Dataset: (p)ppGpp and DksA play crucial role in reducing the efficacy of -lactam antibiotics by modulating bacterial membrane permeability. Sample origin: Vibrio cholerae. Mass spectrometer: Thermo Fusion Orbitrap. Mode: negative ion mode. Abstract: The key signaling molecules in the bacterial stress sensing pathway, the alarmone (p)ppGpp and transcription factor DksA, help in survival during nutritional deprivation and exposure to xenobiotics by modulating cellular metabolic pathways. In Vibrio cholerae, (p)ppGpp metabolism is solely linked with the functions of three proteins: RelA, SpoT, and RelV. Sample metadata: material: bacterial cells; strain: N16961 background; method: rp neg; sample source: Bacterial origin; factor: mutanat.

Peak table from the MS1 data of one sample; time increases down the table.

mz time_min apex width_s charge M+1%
166.9243 11.84 5.1e4 27 - -
174.9560 11.87 1.8e6 32 1 3
112.9854 11.87 1.4e6 69 1 2
662.4780 11.87 7.2e4 9 - -
160.8419 11.87 5.6e4 16 - -
178.9489 11.87 4.0e4 29 - -
242.9437 11.90 4.2e5 36 1 4
304.9142 11.90 2.6e5 18 1 6
164.9272 11.90 1.5e5 27 - -
162.8390 11.90 5.5e4 18 - -
502.8597 11.90 3.9e4 16 - -
372.9016 11.93 1.3e5 21 1 8
440.8891 11.93 1.1e5 21 1 8
136.8721 11.93 7.3e4 16 1 9
134.8751 11.93 6.7e4 18 - -
178.8650 11.93 6.6e4 18 - -
508.8766 11.93 5.8e4 27 1 11
170.8332 11.96 5.6e5 16 1 5
168.8362 11.96 3.6e5 16 - -
191.9462 11.96 2.1e5 34 - -
310.9312 11.96 1.7e5 37 1 6
174.8290 11.96 1.2e5 16 - -
146.9611 11.96 1.0e5 34 - -
180.8620 11.96 8.5e4 18 1 6
174.8272 11.96 6.2e4 16 1 15
321.9043 11.96 6.0e4 20 - -
259.9339 11.99 1.0e5 36 - -
119.9468 11.99 1.0e5 41 - -
197.8522 11.99 6.6e4 16 - -
232.9148 11.99 5.7e4 29 - -
195.8552 11.99 5.6e4 16 - -
198.9227 12.02 4.2e4 36 - -
154.9327 12.02 4.2e4 36 - -
300.9024 12.02 4.2e4 32 - -
327.9214 12.05 5.3e4 37 - -
395.9088 12.05 5.0e4 36 - -
368.8899 12.05 4.3e4 34 - -
378.9186 12.07 1.2e5 43 1 7
446.9060 12.07 5.7e4 39 - -
215.9219 12.07 5.0e4 34 - -
543.2133 12.10 4.5e4 27 - -
146.9658 12.19 1.6e6 21 - -
102.9566 12.19 9.6e4 30 - -
238.9318 12.19 4.2e4 55 - -
128.9594 12.22 4.7e4 39 - -
91.0097 12.25 9.8e4 7 - -
316.9481 12.25 8.6e4 60 - -
91.0117 12.25 6.9e4 9 - -
90.9931 12.25 5.6e4 11 - -
90.9920 12.25 4.3e4 7 - -
90.9911 12.25 4.1e4 11 - -
333.9383 12.40 3.9e4 74 - -
384.9355 12.49 4.2e4 59 - -
152.9784 12.52 4.5e4 21 - -
230.9559 12.55 4.4e4 62 - -
119.9468 12.58 7.8e4 44 - -
132.8677 12.58 4.5e4 12 - -
128.9594 12.61 4.2e4 48 - -
122.0246 12.64 6.4e4 55 - -
93.0077 12.64 4.9e4 91 - -
132.8677 12.70 5.4e4 9 - -
145.9307 13.11 5.7e4 50 - -
96.9599 13.11 5.4e4 19 - -
190.9284 13.17 5.4e4 76 - -
119.9468 13.23 5.5e4 9 - -
96.9694 13.23 4.3e4 34 - -
190.9284 13.29 2.5e5 7 - -
146.9385 13.29 1.7e5 7 - -
187.8610 13.29 1.7e5 7 - -
162.8390 13.29 9.6e4 13 - -
214.8800 13.29 6.8e4 7 - -
132.8677 13.29 6.0e4 14 - -
258.9160 13.29 4.5e4 7 - -
207.9186 13.29 4.3e4 7 - -
119.9468 13.38 5.8e4 28 - -
101.0242 13.44 4.4e4 73 - -
87.0086 13.59 6.7e4 29 - -
119.9468 13.85 5.2e4 7 - -
